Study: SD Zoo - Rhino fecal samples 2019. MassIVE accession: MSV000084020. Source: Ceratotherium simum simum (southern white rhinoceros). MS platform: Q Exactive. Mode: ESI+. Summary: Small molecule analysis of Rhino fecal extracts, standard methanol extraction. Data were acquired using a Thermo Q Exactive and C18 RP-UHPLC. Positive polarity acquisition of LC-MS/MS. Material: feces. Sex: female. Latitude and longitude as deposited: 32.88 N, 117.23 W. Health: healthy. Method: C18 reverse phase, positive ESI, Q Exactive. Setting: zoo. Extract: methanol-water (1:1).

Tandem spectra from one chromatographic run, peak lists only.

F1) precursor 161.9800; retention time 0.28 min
mz,intensity
84.045,4
97.028,4
98.060,4
132.081,4
133.034,13
134.036,4
138.964,7
151.046,4
156.975,100
157.976,7

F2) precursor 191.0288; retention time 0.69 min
mz,intensity
55.055,10
67.055,18
79.025,5
95.018,7
162.056,10
165.050,13
172.953,9
173.019,9
191.029,100

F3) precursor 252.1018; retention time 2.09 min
mz,intensity
237.078,28
252.101,100

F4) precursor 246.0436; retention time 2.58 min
mz,intensity
56.965,3
187.007,4
197.048,2
205.017,25
223.028,100
224.031,4
241.038,51
246.043,3

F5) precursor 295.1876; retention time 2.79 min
mz,intensity
91.869,5
237.110,8
252.155,5
278.173,6
295.188,100

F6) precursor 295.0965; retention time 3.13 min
mz,intensity
121.028,31
201.054,17
211.075,32
237.110,9
249.091,17
253.086,62
267.101,17
277.085,100
278.088,7
295.094,69

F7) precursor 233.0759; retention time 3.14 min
mz,intensity
84.960,8
210.802,5
215.066,16
233.076,100

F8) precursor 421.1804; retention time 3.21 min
mz,intensity
97.101,5
189.113,5
233.076,100
251.086,7
339.172,6
383.164,42
384.688,5
401.176,27

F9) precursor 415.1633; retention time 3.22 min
mz,intensity
209.048,2
227.059,30
245.069,100
246.073,4
263.080,49
415.163,27

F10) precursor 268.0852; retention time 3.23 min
mz,intensity
107.049,10
171.032,5
189.043,7
209.048,7
221.096,3
227.059,46
245.069,100
246.073,6
249.090,4
263.080,40

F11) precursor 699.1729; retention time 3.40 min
mz,intensity
91.865,8
249.043,8
273.087,7
299.094,8
325.074,44
343.084,43
344.087,9
369.064,90
370.068,10
387.075,100

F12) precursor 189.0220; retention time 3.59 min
mz,intensity
56.965,100
84.960,2
119.086,4
133.101,3
145.041,13
154.046,4
171.117,5
184.004,3
189.022,4

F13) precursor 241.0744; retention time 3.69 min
mz,intensity
56.965,8
119.049,2
185.048,26
197.048,8
199.075,4
203.059,20
211.063,9
223.063,23
229.075,4
241.074,100

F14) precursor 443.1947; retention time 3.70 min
mz,intensity
51.945,3
62.999,3
118.086,6
197.113,3
241.075,23
259.085,100
260.089,6
277.095,66
366.728,3
443.196,31

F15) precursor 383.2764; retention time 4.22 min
mz,intensity
93.893,2
247.027,3
294.729,2
325.079,2
337.075,7
355.084,11
361.102,2
365.266,10
373.094,2
383.276,100

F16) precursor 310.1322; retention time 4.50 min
mz,intensity
213.080,12
231.090,5
239.095,8
251.095,8
257.106,6
269.106,47
287.116,100
288.120,5
305.127,79
306.130,5

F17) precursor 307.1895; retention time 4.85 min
mz,intensity
58.061,69
75.905,80
81.070,98
100.863,100
109.065,100

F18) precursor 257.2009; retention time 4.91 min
mz,intensity
75.924,3
134.096,11
140.068,28
179.814,3
207.158,4
213.138,6
227.155,5
257.201,100

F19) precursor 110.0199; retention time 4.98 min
mz,intensity
67.054,7
72.937,3
77.999,7
79.054,3
81.070,5
87.004,100
88.004,3
90.948,3
96.009,13
105.003,5

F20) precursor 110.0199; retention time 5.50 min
mz,intensity
67.054,5
72.937,4
77.999,8
81.070,3
87.004,100
88.004,4
90.948,2
96.009,11
97.010,2

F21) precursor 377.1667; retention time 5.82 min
mz,intensity
56.965,30
170.963,23
188.973,18
281.179,16
295.194,46
299.189,61
313.203,20
317.199,19
359.157,16
377.166,100

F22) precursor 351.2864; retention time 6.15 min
mz,intensity
61.964,4
293.137,6
351.287,100

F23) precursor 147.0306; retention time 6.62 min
mz,intensity
97.008,4
122.019,6
123.964,14
124.015,100
142.025,10
147.031,3

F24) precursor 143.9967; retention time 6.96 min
mz,intensity
56.965,12
62.929,8
70.013,21
79.018,100
84.960,39
88.023,54
102.970,7
120.965,7
121.966,60
122.019,40

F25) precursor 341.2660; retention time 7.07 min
mz,intensity
71.602,5
80.573,5
89.231,5
142.421,6
154.623,6
184.294,7
224.428,5
259.601,7
339.727,7
341.267,100

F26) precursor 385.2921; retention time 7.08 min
mz,intensity
55.041,4
123.042,12
274.069,5
385.292,100

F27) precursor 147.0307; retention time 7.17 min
mz,intensity
56.965,3
64.928,6
97.008,4
105.954,4
122.020,7
123.964,40
124.015,100
130.029,3
142.025,12
147.031,4

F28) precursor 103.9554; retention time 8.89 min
mz,intensity
58.066,16
62.929,100
